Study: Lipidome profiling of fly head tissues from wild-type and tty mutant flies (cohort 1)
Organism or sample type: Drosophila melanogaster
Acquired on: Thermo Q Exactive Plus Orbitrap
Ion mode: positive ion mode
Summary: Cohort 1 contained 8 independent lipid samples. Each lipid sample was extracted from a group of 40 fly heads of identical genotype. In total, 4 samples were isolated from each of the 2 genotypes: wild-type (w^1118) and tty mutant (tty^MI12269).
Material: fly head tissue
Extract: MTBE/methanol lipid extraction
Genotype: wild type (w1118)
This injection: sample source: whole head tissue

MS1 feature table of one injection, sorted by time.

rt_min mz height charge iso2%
21.75 441.298 1.0e5 - -
21.88 886.932 6.2e4 1 -
21.98 301.045 5.1e4 - -
22.08 331.209 7.4e4 - -
22.11 516.209 8.9e4 1 -
22.20 365.136 3.0e5 1 -
22.20 365.106 9.0e4 1 -
22.20 354.140 7.2e4 - -
22.20 338.108 5.5e4 - -
22.23 399.179 3.4e5 1 7
22.24 337.105 2.6e5 - -
22.24 433.005 1.9e5 1 -
22.24 515.009 1.0e5 1 -
22.25 351.002 2.6e5 - -
22.25 493.014 5.5e4 1 20
22.26 329.007 3.0e5 1 13
22.26 810.528 5.2e4 1 -
22.26 315.085 5.1e4 - -
22.27 411.011 1.1e5 1 13
22.27 718.540 9.1e4 1 -
22.27 742.540 7.7e4 1 -
22.27 381.110 5.4e4 1 -
22.28 730.576 1.1e5 1 -
22.28 728.560 8.1e4 1 -
22.29 301.142 1.7e5 1 -
22.29 744.555 1.3e5 1 -
22.29 740.524 5.5e4 1 -
22.29 353.079 5.0e4 - -
22.30 426.988 4.6e5 1 2
22.30 508.992 2.4e5 1 -
22.30 590.995 1.0e5 1 -
22.30 790.562 8.5e4 - -
22.31 666.981 6.5e4 - -
22.32 362.958 6.3e4 - -
22.32 442.962 5.3e4 1 -
22.32 584.978 1.7e5 1 -
22.32 569.000 5.3e4 1 18
22.37 502.975 4.2e5 1 4
22.37 360.959 1.5e5 - -
22.37 486.997 1.3e5 1 -
22.40 404.994 3.3e5 - -
22.40 788.545 2.1e5 1 -
22.40 782.498 6.0e4 1 -
22.41 784.514 7.0e4 - -
22.41 716.524 6.9e4 - -
22.41 644.986 5.4e4 1 -
22.42 424.964 5.9e4 - -
22.43 578.961 3.8e5 - -
22.43 518.949 5.7e4 - -
22.43 383.048 5.4e4 - -
22.44 660.964 1.3e5 - -
22.44 421.975 1.3e5 - -
22.44 786.530 1.2e5 1 -
22.44 323.991 6.3e4 - -
22.44 364.979 5.6e4 - -
22.45 341.001 1.2e5 - -
22.46 562.983 1.4e5 1 -
22.47 480.980 3.6e5 1 14
22.47 340.964 7.5e4 - -
22.47 720.973 5.6e4 1 -
22.48 436.945 1.4e5 - -
22.49 356.979 2.1e5 - -
22.49 736.950 1.1e5 1 -
22.49 440.965 9.1e4 - -
22.49 438.944 6.6e4 - -
22.49 340.972 5.1e4 - -
22.50 638.969 1.6e5 1 -
22.50 399.026 8.8e4 1 -
22.50 458.964 7.9e4 - -
22.50 498.953 5.8e4 - -
22.50 579.964 5.8e4 - -
22.51 342.961 1.3e5 - -
22.51 614.932 7.5e4 - -
22.52 488.969 5.8e4 2 -
22.53 514.930 8.8e4 - -
22.53 540.989 5.2e4 - -
22.54 654.947 3.8e5 1 7
22.54 417.962 8.4e4 - -
22.55 456.943 1.5e5 - -
22.55 575.952 6.4e4 - -
22.55 796.959 5.1e4 1 -
22.55 537.959 5.0e4 - -
22.56 500.950 8.4e4 - -
22.57 302.046 8.6e4 - -
22.57 358.936 8.1e4 - -
22.58 459.034 1.6e5 1 -
22.58 556.966 3.5e5 - -
22.58 361.102 1.9e5 - -
22.59 416.987 1.7e5 - -
22.60 714.955 1.3e5 - -
22.60 399.978 9.2e4 - -
22.60 558.963 5.1e4 - -
22.61 573.947 1.5e5 - -
22.62 302.049 5.1e4 - -
22.63 557.968 9.6e4 1 -
22.64 377.080 1.7e5 - -
22.64 534.951 8.1e4 - -
22.64 888.923 7.2e4 1 -
22.64 475.012 3.8e5 - -
22.64 730.933 2.9e5 1 8
